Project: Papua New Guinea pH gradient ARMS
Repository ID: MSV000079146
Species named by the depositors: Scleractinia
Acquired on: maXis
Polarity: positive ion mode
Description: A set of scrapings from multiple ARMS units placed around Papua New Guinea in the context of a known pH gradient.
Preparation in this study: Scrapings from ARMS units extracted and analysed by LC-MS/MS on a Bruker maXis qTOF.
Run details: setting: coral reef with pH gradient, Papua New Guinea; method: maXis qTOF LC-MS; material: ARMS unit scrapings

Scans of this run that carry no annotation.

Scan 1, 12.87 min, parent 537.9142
107.1036	15
129.9983	100
158.9762	38
197.9883	28
200.9653	50
226.9705	18
265.9849	60
279.1530	12
535.3669	14
535.5516	21

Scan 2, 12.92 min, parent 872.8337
158.9798	34
226.9765	100
362.9685	28
430.9584	36
598.9226	14
634.9612	23
702.9498	17
771.0189	13
838.9072	15
868.9274	14

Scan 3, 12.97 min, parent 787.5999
158.9900	77
226.9801	65
242.9628	39
265.9991	52
362.9759	72
430.9792	87
447.9639	54
498.9823	100
514.9506	59
515.9509	46

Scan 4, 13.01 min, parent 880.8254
158.9923	33
226.9905	100
336.9977	22
362.9918	25
430.9836	51
469.9959	22
540.9827	25
608.9821	60
674.0295	26
741.9906	22

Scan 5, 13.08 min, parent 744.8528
227.0357	62
337.0519	45
339.0532	21
363.0606	23
431.0742	32
470.0963	20
473.0758	100
474.0842	24
517.1119	20
541.0918	51

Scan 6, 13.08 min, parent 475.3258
159.0235	21
200.1331	21
201.0227	100
227.0336	22
240.7811	15
253.9699	18
293.2793	20
334.9168	31
371.3651	16
473.3131	17

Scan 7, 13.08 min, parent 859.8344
159.0228	27
227.0358	100
277.0387	11
363.0639	44
431.0786	18
473.0693	17
499.0947	19
517.1843	11
609.1144	14
771.1280	13

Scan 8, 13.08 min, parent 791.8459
159.0237	39
227.0344	100
228.0418	24
363.0626	64
431.0709	35
470.0999	20
567.0968	22
609.1316	22
677.1163	17
788.9017	19

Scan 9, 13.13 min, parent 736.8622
159.0289	14
227.0462	100
229.0483	6
295.0643	10
363.0796	33
431.0977	39
499.1146	18
567.1328	16
635.1412	17
703.1608	16

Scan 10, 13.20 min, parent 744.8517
158.9804	48
226.9763	91
242.9519	32
336.9671	79
362.9695	46
404.9593	64
430.9675	55
446.9406	36
472.9584	100
540.9528	58

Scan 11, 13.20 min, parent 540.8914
140.1537	12
158.9829	43
172.0143	14
174.9724	21
200.9743	100
226.9756	80
242.9462	29
306.9270	10
308.9366	10
475.3674	12

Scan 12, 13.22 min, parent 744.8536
158.9602	24
200.9503	60
226.9482	100
336.9288	86
337.9255	23
362.9317	38
401.9423	24
404.9182	69
430.9199	34
514.8959	30

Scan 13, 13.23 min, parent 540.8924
158.9616	14
200.9509	100
220.9296	9
226.9512	22
289.9248	10
304.9147	10
372.8775	9
430.9030	9
472.8728	12
508.3039	9

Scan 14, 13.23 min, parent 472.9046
90.9748	24
107.9653	22
132.9683	22
158.9633	43
184.9781	21
198.9279	25
200.9503	100
226.9508	41
269.0732	23
457.2848	21

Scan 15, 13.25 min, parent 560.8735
158.9593	14
220.9311	74
226.9450	22
242.9248	8
288.9205	100
289.9090	12
290.9248	11
336.8773	10
404.9153	7
412.9200	8

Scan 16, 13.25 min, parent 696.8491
158.9622	18
220.9362	19
226.9521	30
242.9221	14
288.9195	100
289.9202	11
354.8928	10
356.9126	17
424.8932	21
548.9045	11

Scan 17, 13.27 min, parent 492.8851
106.9520	10
158.9593	16
188.9138	12
220.9325	100
226.9465	11
261.8736	10
282.9046	10
288.9204	83
292.9339	11
350.8943	12

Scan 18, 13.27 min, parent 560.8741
158.9600	16
200.9449	10
220.9336	73
221.9308	9
226.9508	16
242.9156	10
272.9513	10
286.9021	9
288.9198	100
326.8993	9

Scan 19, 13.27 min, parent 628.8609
158.9653	15
220.9335	49
226.9508	22
288.9195	100
292.9112	17
356.9125	9
434.8599	10
458.8778	11
459.6993	11
466.8505	11
